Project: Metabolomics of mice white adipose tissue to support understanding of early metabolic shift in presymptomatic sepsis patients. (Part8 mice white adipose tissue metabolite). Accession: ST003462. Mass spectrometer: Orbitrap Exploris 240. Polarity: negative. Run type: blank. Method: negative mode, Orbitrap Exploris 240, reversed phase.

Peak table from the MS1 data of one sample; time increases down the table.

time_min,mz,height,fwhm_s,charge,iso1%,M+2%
7.28,224.027,1.1e5,3,-,-,-
7.28,459.999,1.0e5,2,-,-,-
7.28,311.002,9.7e4,3,-,-,-
7.28,407.943,9.4e4,3,-,-,-
7.28,332.020,8.0e4,3,-,-,-
7.28,125.097,7.6e4,3,-,-,-
7.28,299.096,6.1e4,3,-,-,-
7.28,287.022,5.6e4,3,-,-,-
7.28,321.991,5.5e4,3,-,-,-
7.28,327.932,4.9e4,3,-,-,-
7.28,277.016,4.9e4,3,-,-,-
7.28,287.044,3.8e4,4,-,-,-
7.28,373.935,3.8e4,3,-,-,-
7.28,355.032,3.6e4,3,-,-,-
7.28,377.930,3.5e4,3,-,-,-
7.28,522.776,2.4e4,9,-,-,-
7.29,375.932,1.1e5,3,-,-,-
7.29,337.961,8.1e4,3,-,-,-
7.29,365.904,7.3e4,3,-,-,-
7.29,225.025,7.0e4,3,-,-,-
7.29,383.963,5.6e4,4,-,-,-
7.29,403.954,4.7e4,4,-,-,-
7.29,230.986,4.5e4,5,-,-,-
7.29,243.036,3.6e4,3,-,-,-
7.31,466.061,4.2e4,3,-,-,-
7.31,209.921,2.5e4,12,-,-,-
7.33,362.031,7.0e4,3,-,-,-
7.33,340.019,5.6e4,3,-,-,-
7.33,327.994,5.5e4,3,-,-,-
7.33,271.166,3.5e4,3,-,-,-
7.33,488.778,2.5e4,30,-,-,-
7.35,145.087,5.0e4,4,-,-,-
7.36,303.145,5.0e4,3,-,-,-
7.36,604.793,2.6e4,25,-,-,-
7.37,415.954,8.9e4,3,-,-,-
7.37,405.925,3.6e4,5,-,-,-
7.37,171.066,2.9e4,19,-,-,-
7.38,357.197,1.1e5,3,-,-,-
7.39,336.187,1.2e5,3,-,-,-
7.39,255.062,1.1e5,3,-,-,-
